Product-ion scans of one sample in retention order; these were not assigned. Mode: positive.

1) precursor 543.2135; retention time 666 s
strong (>30%): 198.9744 449.2029 541.2513 543.2130
medium (5-30%): 515.2123
weak (<5%): 119.0852 124.0849 162.0513 175.0304 200.0225 202.0549 216.9847 223.2057 234.9469 239.1075 298.1978 307.0407 310.0162 314.1686 325.2995 327.0302 334.0815 338.0977 348.1288 355.1469 372.1351 403.1344 414.2620 430.1707 443.3348 465.2166 465.3225 487.1888 505.7837 520.1360 541.3073

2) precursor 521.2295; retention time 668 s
strong (>30%): 388.1309 430.1770 431.1803 519.2690
medium (5-30%): 105.0326 176.9925 195.0034 239.1062 267.1025 325.2744 387.1233 415.1533 479.1839 521.2305
weak (<5%): 211.0753 211.1105 226.0612 240.1133 241.1216 253.1243 269.0405 326.2781 333.0778 346.0829 373.1051 374.1124 387.1575 389.1348 416.1574 427.2216 428.2279 429.1704 432.1823 437.1369 478.1769 480.1892

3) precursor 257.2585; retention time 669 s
strong (>30%): 117.9588 167.0723 200.2373 257.2590
medium (5-30%): 95.0841 97.0636 98.0960 100.0707 101.9484 106.9907 107.0481 110.0695 112.9903 119.9619 121.0999 123.1206 123.9497 126.9645 143.0723 146.0032 147.0322 152.0635 156.0797 157.0650 161.1328 168.0801 171.1078 182.0826 183.0934 184.0985 186.9830 187.0029 200.0559 200.1067 218.1036 230.8719

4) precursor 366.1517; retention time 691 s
strong (>30%): 366.1521
medium (5-30%): 308.0734 323.0970 324.1017
weak (<5%): 131.0047 211.0565 212.0611 227.0895 239.0510 240.0579 241.0303 255.0824 256.0902 266.0590 267.0482 268.0497 270.0565 280.0786 282.0953 294.0590 295.0643 309.0791 310.0887 311.0915 325.0974 336.1035 337.1110 350.1232 351.1252 352.1238

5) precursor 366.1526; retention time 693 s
strong (>30%): 366.1523
medium (5-30%): 308.0743 322.0903 323.0961 336.1058 337.1131
weak (<5%): 121.0104 199.0580 211.0583 213.0373 227.0876 228.0897 239.0525 240.0604 241.0329 241.0647 242.0352 255.0831 267.0467 267.0721 268.0410 280.0430 283.0750 294.0573 295.0650 308.1126 309.0783 310.0897 311.0979 324.1005 338.1147 350.1187 351.1271 352.1307 362.7352 364.1321

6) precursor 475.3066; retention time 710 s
strong (>30%): 473.3451 475.3054
weak (<5%): 133.0858 177.1126 473.4083

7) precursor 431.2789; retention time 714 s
strong (>30%): 429.3183 431.2805
medium (5-30%): 102.0664 133.0849 166.0882 239.1049 243.0497 279.1656 428.2750 428.7704
weak (<5%): 111.0760 114.0741 131.0481 133.0029 143.0147 158.9638 171.0398 187.0069 211.1013 242.2713 254.9775 256.0544 269.8004 278.0927 285.0917 297.1766 334.4062 369.1165 369.7337 371.6806 383.1701 389.3070 390.2093 404.2198 424.1464 429.3720

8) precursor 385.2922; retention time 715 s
strong (>30%): 385.2892
medium (5-30%): 95.0850 99.0784 107.9676 110.0494 118.9270 124.9647 136.9710 136.9944 144.9339 150.0053 169.0253 177.1169 217.9504 220.0536 223.0927 237.0560 239.1113 243.0612 254.0819 262.1194 279.1624 283.1185 283.2004 285.0884 291.9831 310.2968 324.9899 335.2957 343.1337 344.0300 345.1399 345.2715 383.2542 383.2794 383.4601

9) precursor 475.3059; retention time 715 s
strong (>30%): 473.3489 475.3057
medium (5-30%): 122.0982 129.9845 133.0835 144.0767 161.0790 166.0889 175.0336 181.0487 182.9742 191.0307 198.1234 202.9990 211.0802 218.1554 219.1351 226.9312 235.0613 244.9845 247.1291 275.9695 279.1712 281.1880 285.0915 332.0086 339.1520 389.2448 400.2275 410.1488 439.2686 459.1685 471.2958 471.3286 472.3807 473.3893

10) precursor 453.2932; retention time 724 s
strong (>30%): 453.2932
medium (5-30%): 107.9660
weak (<5%): 95.0852 103.0373 120.8767 121.0856 122.0639 133.0915 137.1335 143.0177 150.9005 156.9533 157.0962 177.0766 177.1151 181.0485 227.0043 240.9773 257.0027 265.9136 276.0163 282.9994 293.0243 295.0258 335.8471 341.2336 344.1490 358.7345 364.9968 371.1597 387.1776 390.9634 391.1412 399.3033 417.2790 418.0302

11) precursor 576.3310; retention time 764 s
strong (>30%): 119.0848
medium (5-30%): 120.0880 133.0639 263.1272 531.2744
weak (<5%): 111.0417 129.0540 135.0795 264.1318 397.1988 532.2731

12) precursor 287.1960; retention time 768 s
strong (>30%): 95.0850 180.0804
medium (5-30%): 97.0618 103.0531 103.0732 105.0691 109.0993 116.0573 117.0892 130.0667 153.9876 155.0773 164.1491 178.9955 181.0874 191.1790 196.0753 198.0899 198.1134 210.8840 243.2324 272.1260 273.1325 287.1968
weak (<5%): 111.0794 125.0937 139.1444 153.1298 158.0988 172.0749 181.1568 184.8849 197.1023 208.8707 230.9848 235.1337

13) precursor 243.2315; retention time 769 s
strong (>30%): 105.0687 120.0797
medium (5-30%): 95.0833 96.0961 96.9339 97.0627 98.0584 98.1040 99.0632 100.1090 103.0537 103.0736 105.0443 106.0725 107.0868 111.1142 112.0746 116.0597 116.0762 117.0901 122.0829 122.0957 123.0104 124.9432 125.0821 143.0824 153.0640 153.1252 154.0728 157.9678 163.1463 172.1113 173.8712 179.1801 180.0719 222.8736

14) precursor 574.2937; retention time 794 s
strong (>30%): 483.2401 574.2939
medium (5-30%): 167.0855 181.1005 399.1471 426.1691 427.1728 428.1846 440.1869 441.1923 442.1952 468.2160 470.2309 484.2444 505.2394 532.2490 533.2520
weak (<5%): 117.0697 166.0771 325.1424 325.2047 352.1512 373.1779 380.1863 386.1391 392.1858 398.1369 412.1519 413.1995 414.1787 429.1911 457.2266 469.2218 471.2378 490.2014 491.2010

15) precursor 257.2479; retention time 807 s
strong (>30%): 167.0728
medium (5-30%): 95.0835 97.0635 97.0996 103.0737 105.0672 111.1181 115.9617 117.0901 123.0475 123.1184 125.0945 128.0508 129.0680 135.1161 166.0656 168.0773 169.0812 181.0758 183.0912 196.0848 225.1608 254.1892
weak (<5%): 98.1041 107.0819 119.9568 121.1014 132.0560 140.9829 142.0777 154.0688 156.0802 164.1505 200.8946 202.8834 255.1381

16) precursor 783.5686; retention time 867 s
strong (>30%): 393.2972 413.2658
medium (5-30%): 394.3005 414.2693
weak (<5%): 301.1408 395.3028

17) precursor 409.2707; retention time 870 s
strong (>30%): 189.0159 301.1406
medium (5-30%): 158.9641 171.0055 302.1431 406.2454 406.3481 407.3498
weak (<5%): 107.9653 109.1024 132.9884 133.9865 135.0022 149.0590 158.1104 163.1489 175.0447 177.1620 184.8875 184.9846 194.7654 196.1104 202.8575 209.0115 230.1891 244.9746 257.2465 296.3300 301.8525 319.1484 363.7644 366.3698 368.2295 372.2223 393.3361 407.2930

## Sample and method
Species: Photorhabdus or Xenorhabdus
Acquired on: impact
Preparation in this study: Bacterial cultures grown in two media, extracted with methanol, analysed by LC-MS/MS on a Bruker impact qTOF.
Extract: methanol
Material: bacterial culture extract
Method: Bruker impact qTOF LC-MS/MS
Title: PhotoXeno Thai screen
